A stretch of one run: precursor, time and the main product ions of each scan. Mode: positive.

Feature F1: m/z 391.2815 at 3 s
> 113.0464 28
> 148.9457 77
> 166.9426 16
> 261.0705 22
> 279.0810 100

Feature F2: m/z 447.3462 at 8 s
> 85.0540 12
> 99.0522 10
> 141.0633 73
> 148.9796 5
> 167.0723 3
> 263.0066 4
> 271.0828 4
> 289.2409 100
> 307.1413 45
> 343.1617 5
> 386.8972 6
> 406.7151 4
> 428.9955 11
> 429.8105 6
> 431.1256 33

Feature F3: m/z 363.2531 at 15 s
> 99.0704 26
> 149.0440 18
> 247.0432 100
> 265.1507 19
> 302.8353 3
> 344.9038 16
> 346.0136 7

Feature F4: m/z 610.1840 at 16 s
> 149.0447 19
> 167.0557 4
> 221.0841 29
> 239.0949 13
> 266.9994 4
> 281.0507 17
> 285.0093 31
> 299.0616 20
> 344.9761 7
> 355.0700 100
> 400.9845 12
> 415.0368 11
> 418.9948 7

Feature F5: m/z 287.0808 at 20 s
> 176.9923 100
> 225.0105 5
> 231.0553 4
> 269.2007 13
> 270.0872 3
> 287.0788 10

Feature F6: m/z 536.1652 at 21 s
> 147.0655 6
> 149.0448 63
> 167.0555 10
> 221.0842 15
> 223.0637 10
> 239.0955 5
> 281.0510 86
> 299.0616 100
> 326.9647 5
> 341.0177 11
> 344.9761 23
> 359.0281 19
> 415.0366 48

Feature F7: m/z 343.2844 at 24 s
> 101.0746 6
> 113.1355 6
> 118.9531 22
> 142.9372 5
> 169.0904 3
> 203.1643 3
> 231.1106 100
> 240.1766 11
> 243.0863 32
> 283.1791 10
> 284.8226 6
> 295.8345 3
> 298.1977 3
> 299.1418 12
> 301.2780 12
> 301.9634 7
> 314.9545 4
> 324.8757 26
> 326.0780 18

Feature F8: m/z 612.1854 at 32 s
> 149.0450 14
> 221.0845 30
> 222.0838 10
> 223.0806 13
> 225.0453 7
> 239.0940 13
> 241.0925 10
> 281.0500 15
> 285.0105 23
> 286.0108 9
> 287.0075 22
> 293.9447 5
> 299.0616 16
> 301.0594 14
> 355.0707 56
> 356.0710 45
> 357.0685 100
> 394.4207 5
> 402.9831 18
> 417.0314 11
> 420.9932 12
> 481.8986 5

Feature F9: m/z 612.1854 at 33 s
> 221.0421 7
> 268.9686 3
> 280.9762 4
> 282.1015 4
> 355.0145 48
> 356.0036 41
> 357.0119 100
> 373.0322 9
> 505.2953 4
> 579.1281 13
> 593.9944 10
> 595.0395 15

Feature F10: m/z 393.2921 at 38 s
> 113.0491 26
> 114.0697 11
> 149.0027 72
> 150.0412 31
> 150.9920 19
> 168.0047 19
> 169.0085 13
> 262.3003 28
> 263.1236 15
> 279.2029 10
> 280.1198 54
> 281.1821 100
> 289.1075 7
> 332.9637 19
> 333.8464 7
> 335.2297 7
> 349.0066 22
> 351.9762 9
> 352.7616 11
> 357.3225 13
> 375.1121 56
> 375.7396 17

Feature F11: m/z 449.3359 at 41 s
> 109.0300 33
> 141.1382 27
> 142.1390 14
> 143.1842 14
> 285.1989 25
> 289.1064 11
> 290.1620 24
> 291.1327 69
> 309.3110 14
> 364.0737 27
> 372.8706 16
> 388.2725 11
> 388.9577 31
> 391.8365 15
> 405.9680 15
> 407.8624 23
> 414.3596 13
> 430.9366 100
> 431.9427 95
> 433.0045 54
> 439.9599 14
> 440.8840 16

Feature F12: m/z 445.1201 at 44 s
> 340.9883 4
> 400.7731 6
> 401.7517 4
> 403.7936 3
> 426.8153 13
> 427.6862 6
> 428.9989 100

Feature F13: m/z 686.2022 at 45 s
> 221.1690 4
> 341.1161 12
> 341.9547 5
> 342.9756 10
> 354.9959 21
> 356.0095 5
> 357.0815 21
> 371.2015 9
> 429.0531 46
> 430.1174 35
> 431.0619 100
> 447.1979 4
> 491.1557 4
> 623.7855 6
> 625.7699 5
> 626.7363 9
> 641.8181 5
> 642.6688 4
> 644.1923 3
> 667.8527 15
> 668.9697 33

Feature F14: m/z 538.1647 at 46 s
> 280.9671 9
> 282.0739 3
> 283.0278 12
> 505.0661 35
> 520.0097 12
> 521.0793 100
> 521.9733 3

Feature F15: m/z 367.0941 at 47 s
> 116.9952 5
> 175.1006 6
> 233.1473 4
> 291.1550 3
> 306.9663 4
> 308.9566 100
> 331.2168 5
> 340.0582 47
> 348.7946 6

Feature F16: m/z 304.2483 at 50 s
> 163.0629 6
> 164.8336 23
> 194.8028 7
> 197.0981 6
> 213.9511 8
> 215.1408 5
> 229.0290 6
> 232.9070 23
> 237.9368 6
> 248.2002 6
> 258.1705 11
> 259.9489 8
> 260.7081 8
> 262.8595 8
> 269.0594 13
> 274.3029 5
> 278.8672 7
> 286.0696 28
> 287.1462 100
> 287.9404 5
> 299.9527 6
> 301.9699 9

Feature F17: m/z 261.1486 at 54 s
> 158.0956 4
> 165.1213 7
> 177.1085 13
> 181.0991 5
> 187.0403 6
> 187.8571 4
> 189.0831 11
> 191.1996 6
> 199.0325 5
> 201.0525 8
> 203.2212 7
> 205.2502 23
> 215.0880 15
> 215.9428 8
> 216.8608 71
> 217.8996 30
> 219.1427 17
> 219.9804 29
> 225.1144 9
> 235.8839 6
> 243.1132 100
> 244.0858 14

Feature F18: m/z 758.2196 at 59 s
> 221.0442 8
> 281.0691 94
> 295.2052 5
> 298.9827 5
> 341.0086 15
> 355.0649 7
> 415.0803 9
> 429.1638 65
> 503.0878 100
> 583.3575 3
> 640.4891 3
> 687.7991 6
> 698.6412 7
> 709.8894 7
> 713.8459 6
> 722.0205 8
> 735.3694 4
> 739.9760 15
> 740.9954 19

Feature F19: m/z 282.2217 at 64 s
> 163.1469 6
> 170.1159 4
> 191.1620 5
> 207.1306 3
> 212.1040 12
> 218.1121 3
> 218.8388 5
> 237.2072 6
> 240.9669 4
> 246.2361 3
> 264.2450 41
> 265.2793 100

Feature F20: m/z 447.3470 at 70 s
> 85.0771 11
> 99.1096 10
> 141.0606 89
> 149.0420 13
> 289.0805 100
> 307.1071 56
> 386.8792 4
> 402.1148 3
> 402.8226 3
> 429.1428 16
> 430.2141 9
> 431.1484 28

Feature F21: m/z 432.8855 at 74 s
> 208.8722 6
> 210.9746 9
> 318.9326 14
> 320.8572 100
> 322.8531 80
> 415.1882 3

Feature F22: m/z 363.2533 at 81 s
> 149.0580 14
> 247.0471 100
> 265.0594 19
> 318.9543 3
> 344.9183 20
> 345.8608 7

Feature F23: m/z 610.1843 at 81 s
> 147.0662 4
> 149.0448 59
> 167.0556 9
> 221.0842 65
> 225.0421 7
> 239.0948 25
> 245.1212 3
> 266.9985 16
> 281.0508 36
> 285.0095 96
> 299.0616 39
> 326.9645 5
> 339.0370 3
> 344.9761 17
> 355.0702 100
> 359.0251 4
> 400.9838 28
> 415.0391 7
> 418.9960 12

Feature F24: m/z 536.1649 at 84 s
> 147.0652 3
> 149.0447 65
> 167.0551 13
> 221.0842 12
> 223.0635 12
> 225.0424 3
> 239.0949 5
> 281.0509 92
> 299.0614 100
> 326.9666 6
> 341.0173 8
> 344.9765 27
> 359.0277 15
> 415.0365 53
> 503.1104 4

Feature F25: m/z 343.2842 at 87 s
> 100.9783 11
> 119.0719 36
> 225.1240 3
> 231.1312 100
> 240.1382 28
> 243.1299 39
> 255.0493 6
> 269.0030 4
> 282.9291 4
> 283.8456 6
> 285.3152 4
> 295.7636 4
> 297.0818 5
> 299.1281 11
> 302.1129 4
> 303.0091 5
> 324.9790 30
> 326.0435 12

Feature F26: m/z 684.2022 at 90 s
> 129.8358 4
> 149.0446 66
> 167.0544 12
> 221.0841 48
> 223.0632 7
> 225.0423 41
> 239.0943 20
> 266.9980 6
> 281.0507 21
> 283.3107 4
> 285.0091 48
> 299.0605 15
> 324.9921 6
> 341.0169 64
> 343.7488 5
> 355.0702 35
> 359.0281 100
> 400.9830 19
> 418.9917 6
> 525.2676 5
> 633.8002 4
> 680.9681 5

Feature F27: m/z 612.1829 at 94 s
> 149.0445 24
> 167.0542 6
> 221.0839 27
> 222.0869 8
> 223.0806 8
> 239.0947 16
> 241.0914 5
> 268.2882 5
> 281.0502 12
> 283.0482 9
> 285.0102 24
> 286.0079 7
> 287.0075 23
> 299.0599 9
> 301.0592 8
> 355.0699 60
> 356.0692 27
> 357.0673 100
> 402.9820 12
> 411.9943 5
> 417.0334 10
> 420.9980 8

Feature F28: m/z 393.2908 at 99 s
> 113.1515 24
> 149.0476 34
> 150.0195 35
> 151.0334 17
> 167.0097 9
> 168.1626 12
> 169.0592 7
> 262.2708 21
> 263.1667 9
> 279.1707 9
> 280.1609 44
> 281.1527 100
> 295.2857 5
> 316.8833 6
> 320.8889 5
> 333.0367 12
> 348.9395 10
> 352.8741 5
> 357.2059 5
> 375.1550 32
> 376.0448 22
> 393.2949 45

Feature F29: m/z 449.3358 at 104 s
> 109.0451 15
> 140.9917 23
> 143.1154 12
> 289.2195 14
> 309.1772 11
> 328.8860 14
> 344.3418 18
> 361.6884 11
> 388.9615 54
> 389.9340 21
> 390.7903 15
> 393.0083 14
> 395.3615 14
> 403.2840 34
> 408.8576 14
> 428.3023 11
> 431.3627 100
> 432.1078 84
> 432.9895 35
> 438.2676 17
> 439.7822 11
> 441.2944 13

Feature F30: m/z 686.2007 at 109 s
> 341.0569 7
> 341.9788 4
> 343.0466 12
> 354.9375 11
> 356.0565 5
> 357.0769 20
> 429.0450 49
> 430.1675 31
> 431.0460 100
> 431.7537 7
> 601.7772 5
> 609.9586 4
> 625.7435 4
> 626.7042 4
> 641.6299 4
> 660.2258 4
> 664.2118 4
> 668.1622 19
> 669.1028 17
> 676.9185 4

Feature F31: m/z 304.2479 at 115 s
> 113.0217 8
> 162.9292 5
> 164.9827 23
> 185.1019 7
> 191.1143 3
> 194.1860 7
> 206.0553 10
> 213.2267 3
> 215.1953 7
> 219.1649 3
> 223.2025 6
> 227.0390 6
> 243.9411 8
> 259.8967 23
> 260.9998 34
> 262.1420 9
> 262.9344 22
> 263.8592 7
> 274.0555 7
> 276.0522 5
> 286.1685 35
> 287.1038 100

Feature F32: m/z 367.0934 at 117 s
> 175.1286 5
> 233.1251 5
> 305.1122 4
> 307.0237 4
> 308.9478 100
> 322.9116 4
> 330.8707 6
> 339.9999 53
> 349.1547 23
> 349.8894 6

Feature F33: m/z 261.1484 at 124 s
> 89.0854 8
> 123.1421 6
> 131.1012 6
> 135.1736 5
> 141.0694 7
> 184.0958 6
> 185.0423 4
> 191.1101 3
> 198.9921 6
> 201.1840 14
> 203.0126 7
> 205.1539 9
> 215.1860 10
> 216.9099 100
> 217.8696 30
> 218.9745 8
> 219.9548 20
> 224.9254 3
> 243.1753 87
> 243.9092 9

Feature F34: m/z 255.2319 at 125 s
> 143.0375 4
> 157.0910 3
> 185.1770 5
> 195.1425 4
> 209.1259 14
> 213.8752 3
> 214.9297 3
> 219.1166 25
> 227.1054 4
> 237.1455 100
> 238.0969 4

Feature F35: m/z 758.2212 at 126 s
> 280.9424 78
> 341.0200 11
> 355.1113 13
> 415.0078 4
> 429.1021 42
> 503.1301 100
> 716.4634 7
> 722.5337 3
> 726.5347 3
> 739.6594 8
> 740.5370 27
> 741.3096 6

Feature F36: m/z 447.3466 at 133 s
> 99.1252 9
> 141.0515 61
> 149.0265 5
> 289.0626 100
> 307.1513 27
> 428.9855 12
> 430.2496 9
> 431.0454 13

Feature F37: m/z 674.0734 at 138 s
> 142.0321 5
> 162.9927 12
> 170.0270 3
> 192.9666 8
> 219.9777 12
> 222.9357 21
> 235.9854 7
> 245.0591 4
> 248.9754 4
> 249.0168 13
> 251.0325 9
> 266.9907 6
> 277.0119 100
> 279.0275 17
> 295.0224 12
> 305.9732 11
> 306.9810 5
> 322.9861 11
> 323.0192 96
> 324.0075 11
> 369.0052 29
> 370.0127 5

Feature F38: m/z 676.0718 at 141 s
> 142.0322 6
> 164.9911 12
> 194.9650 8
> 221.9761 13
> 224.9340 24
> 237.9834 8
> 245.0593 6
> 251.0157 14
> 253.0309 8
> 268.9893 5
> 277.0122 27
> 279.0102 100
> 281.0259 18
> 297.0209 13
> 307.9711 12
> 308.9791 6
> 323.0193 23
> 324.9868 12
> 325.0179 96
> 326.0056 12
> 371.0036 30
> 372.0114 6

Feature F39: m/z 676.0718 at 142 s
> 324.9843 12
> 325.9726 5
> 368.9986 14
> 370.1078 7
> 370.9579 100
> 371.9418 4
> 546.9932 3

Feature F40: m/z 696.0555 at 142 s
> 125.0686 4
> 230.9624 7
> 244.9178 32
> 257.0190 5
> 257.9666 5
> 261.9441 4
> 267.0422 5
> 269.0201 4
> 270.0272 5
> 273.9794 4
> 284.0682 13
> 285.9799 3
> 303.0071 6
> 303.9541 5
> 330.0743 4
> 344.9749 5
> 345.0090 4
> 345.9890 7
> 346.9977 9
> 390.9871 100
> 422.9605 7

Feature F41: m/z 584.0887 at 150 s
> 183.9951 4
> 324.9792 6
> 369.1060 12
> 404.9560 100
> 422.0649 4
> 454.2159 24
> 455.0361 6
> 470.4779 4
> 471.9816 3
> 508.4570 5
> 509.2097 7
> 510.5900 11
> 511.6949 5
> 517.8638 6
> 540.2692 5
> 549.4755 4
> 565.3243 8
> 566.2593 44
> 567.1140 31
> 569.6207 7
> 574.6438 35
> 575.7476 8

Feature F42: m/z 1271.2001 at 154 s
> 580.9301 38
> 701.3907 25
> 733.1870 29
> 960.0728 35
> 1068.2719 24
> 1089.6415 25
> 1107.2135 31
> 1113.1855 32
> 1183.1073 31
> 1210.8848 30
> 1218.4121 57
> 1226.3573 47
> 1242.4659 36
> 1243.2969 22
> 1247.1753 48
> 1251.8655 58
> 1260.4713 43
> 1261.2275 34
> 1262.4037 100
> 1263.3135 27
> 1264.3947 26
> 1265.1877 37

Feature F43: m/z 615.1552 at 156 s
> 320.2930 12
> 342.8965 14
> 355.3190 14
> 401.3730 12
> 407.2653 12
> 463.5424 15
> 467.9690 42
> 486.1419 100
> 487.1723 14
> 490.0820 10
> 517.6660 11
> 527.9677 10
> 535.1020 13
> 559.4286 20
> 566.8641 24
> 569.4275 12
> 571.4294 12
> 574.2389 16
> 589.4466 64
> 594.3491 13
> 596.9509 70
> 597.9391 41

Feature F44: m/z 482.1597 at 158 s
> 130.0037 9
> 147.9996 100
> 159.9785 11
> 322.3001 6
> 323.2216 9
> 335.0329 15
> 353.1687 5
> 464.2265 7
> 465.2063 7

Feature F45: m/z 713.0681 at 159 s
> 403.2973 9
> 404.3200 15
> 446.1842 12
> 509.3418 10
> 510.2793 9
> 551.1863 13
> 566.1417 9
> 566.9640 11
> 581.4330 10
> 582.8794 16
> 633.3849 12
> 669.0657 50
> 669.8833 16
> 677.3752 17
> 678.3246 10
> 681.4724 13
> 694.4894 100
> 695.3866 91
> 696.3933 13
> 704.1074 17
> 706.2667 12
> 707.8943 10

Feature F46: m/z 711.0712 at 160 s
> 368.9391 5
> 453.3472 4
> 454.3590 7
> 508.2778 8
> 564.2954 5
> 566.2555 4
> 580.4731 7
> 581.4534 10
> 582.3234 8
> 638.4080 4
> 653.7054 7
> 655.2533 12
> 667.1915 5
> 675.3555 10
> 678.8290 7
> 679.7346 10
> 690.5911 5
> 692.3926 32
> 693.4230 100
> 694.5212 25
> 695.5798 12
> 701.6514 8

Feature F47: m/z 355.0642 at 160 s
> 260.9735 100
> 337.1215 4
> 355.0616 79

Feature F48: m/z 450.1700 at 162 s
> 116.0132 31
> 117.1315 10
> 274.9396 3
> 292.1275 3
> 308.1897 4
> 322.1158 8
> 336.0944 4
> 387.2483 28
> 394.0840 17
> 395.1585 100
> 407.0424 3
> 433.1188 42
> 434.1825 6
> 442.4051 5

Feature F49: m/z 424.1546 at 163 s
> 250.0245 4
> 259.0290 6
> 263.1186 3
> 276.9857 39
> 277.8799 4
> 294.1054 4
> 295.0145 100
> 335.0992 10
> 349.1085 20
> 380.0695 7
> 396.9697 3
> 406.1794 19
> 407.3451 7

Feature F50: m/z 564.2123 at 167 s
> 116.0847 30
> 405.3916 26
> 410.3829 15
> 435.1481 38
> 448.9830 59
> 492.0655 21
> 501.4270 14
> 511.0434 15
> 515.5403 20
> 517.3669 16
> 519.4958 21
> 529.8011 27
> 530.8658 29
> 537.0115 22
> 538.0366 28
> 542.6959 24
> 545.2195 24
> 546.2299 97
> 547.3431 100
> 558.1848 13
> 559.2465 59
> 560.3463 37

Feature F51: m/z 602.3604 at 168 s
> 185.1957 15
> 231.0953 22
> 253.0907 19
> 256.1510 27
> 280.0263 17
> 283.3199 27
> 286.1898 23
> 339.4048 30
> 374.1079 21
> 455.3862 16
> 527.1601 32
> 529.0343 18
> 540.2045 35
> 546.2724 27
> 558.1596 55
> 559.8707 20
> 566.4408 17
> 571.8066 17
> 584.0160 86
> 585.4006 100
> 592.8132 31
> 593.7462 28

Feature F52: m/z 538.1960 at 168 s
> 90.0552 82
> 114.0918 4
> 116.0708 4
> 337.0235 13
> 393.0864 100
> 449.1488 11
> 495.0396 5
> 497.0740 6
> 511.0705 78
> 529.0811 18

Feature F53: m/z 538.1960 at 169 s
> 409.1903 6
> 416.2562 4
> 423.0720 3
> 447.9397 4
> 449.2015 11
> 463.1043 4
> 511.0234 100
> 519.2218 5
> 520.1639 5
> 521.1909 3
> 531.7812 3

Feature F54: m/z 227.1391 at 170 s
> 151.1468 4
> 153.1301 5
> 171.0432 14
> 181.1251 8
> 183.0923 100
> 191.0977 5
> 199.0626 4
> 209.0465 68
> 210.2038 9

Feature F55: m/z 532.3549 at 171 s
> 403.2044 4
> 431.2764 21
> 487.3065 100
> 510.0494 4
> 514.3322 14
> 515.2484 6
> 517.2172 4
> 523.2396 4

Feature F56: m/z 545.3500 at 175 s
> 391.1903 12
> 398.1681 18
> 424.9953 12
> 430.0440 14
> 444.8784 11
> 463.4316 10
> 471.2933 11
> 474.9299 26
> 481.0152 29
> 483.3159 10
> 484.1036 12
> 486.4627 10
> 489.1967 20
> 500.2795 10
> 501.2594 18
> 509.4514 17
> 517.3940 13
> 522.2225 10
> 523.7567 11
> 527.2996 100
> 528.2832 28
> 535.7806 15

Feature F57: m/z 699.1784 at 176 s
> 140.9609 15
> 263.1822 16
> 281.1833 16
> 358.3123 34
> 359.3691 24
> 467.9342 14
> 495.5409 18
> 508.3571 15
> 573.6284 33
> 574.2578 100
> 583.2642 21
> 636.8386 13
> 643.3541 28
> 662.6622 98
> 667.2305 28
> 671.1625 39
> 678.7935 25
> 680.5507 35
> 681.5052 61
> 682.3432 19
> 689.8685 25
> 692.2709 31

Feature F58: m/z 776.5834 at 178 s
> 235.0847 5
> 271.2164 7
> 289.7935 6
> 439.3506 6
> 477.2667 8
> 514.1519 13
> 560.6821 6
> 561.3078 8
> 566.5261 8
> 590.0261 6
> 591.6050 100
> 644.1263 5
> 646.4056 7
> 687.6685 7
> 689.7676 5
> 712.8865 9
> 741.0256 8
> 746.5858 5
> 758.6799 79
> 759.6541 37
> 768.0059 19
> 773.2826 29

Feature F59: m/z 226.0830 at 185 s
> 112.0510 3
> 113.0712 6
> 167.1538 7
> 183.1119 4
> 202.9880 6
> 226.0791 100

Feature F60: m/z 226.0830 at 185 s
> 95.0773 5
> 135.0118 5
> 149.0349 4
> 152.1408 13
> 154.9088 3
> 166.0829 12
> 167.1086 12
> 180.1111 3
> 181.0251 7
> 183.1711 9
> 184.1235 7
> 190.1761 4
> 191.0211 8
> 194.0479 20
> 196.0880 6
> 198.2479 3
> 208.1448 100
> 209.1087 69

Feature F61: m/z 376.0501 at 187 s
> 148.1777 5
> 188.1507 5
> 195.0960 7
> 216.1109 5
> 225.0842 4
> 234.0706 13
> 243.0906 7
> 244.0940 9
> 250.9551 63
> 270.2466 15
> 284.0205 4
> 304.1759 7
> 313.0562 6
> 316.2116 11
> 318.2226 10
> 332.2107 6
> 340.2514 5
> 341.1823 5
> 344.1935 11
> 348.1668 8
> 358.1003 100
> 359.0264 55

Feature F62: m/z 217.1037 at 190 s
> 92.9212 5
> 127.0796 19
> 134.9808 100
> 154.9916 23
> 157.2053 6
> 173.0494 22
> 175.0510 19
> 199.1860 97
> 201.8886 14

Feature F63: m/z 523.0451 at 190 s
> 104.9925 6
> 128.9537 9
> 140.0683 20
> 176.0094 5
> 176.0658 100
> 178.0235 3
> 186.9952 12
> 258.0687 9
> 276.9599 4
> 277.0169 12
> 280.0928 3
> 287.0948 5
> 340.0724 5

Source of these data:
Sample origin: Homo sapiens
MS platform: LTQ Orbitrap Velos
Preparation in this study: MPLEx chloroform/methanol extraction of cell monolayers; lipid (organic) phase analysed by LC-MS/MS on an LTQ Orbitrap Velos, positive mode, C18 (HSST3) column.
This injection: time: 36 h; extract: MPLEx chloroform/methanol, organic phase (lipids); method: lipidomics LC-MS/MS, positive mode, C18 column, LTQ Orbitrap Velos; strain: Calu-3; material: cultured lung cells, lipid extract; treatment: mock infection
Study: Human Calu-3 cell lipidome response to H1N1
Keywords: omics, lipidomics, H7N9
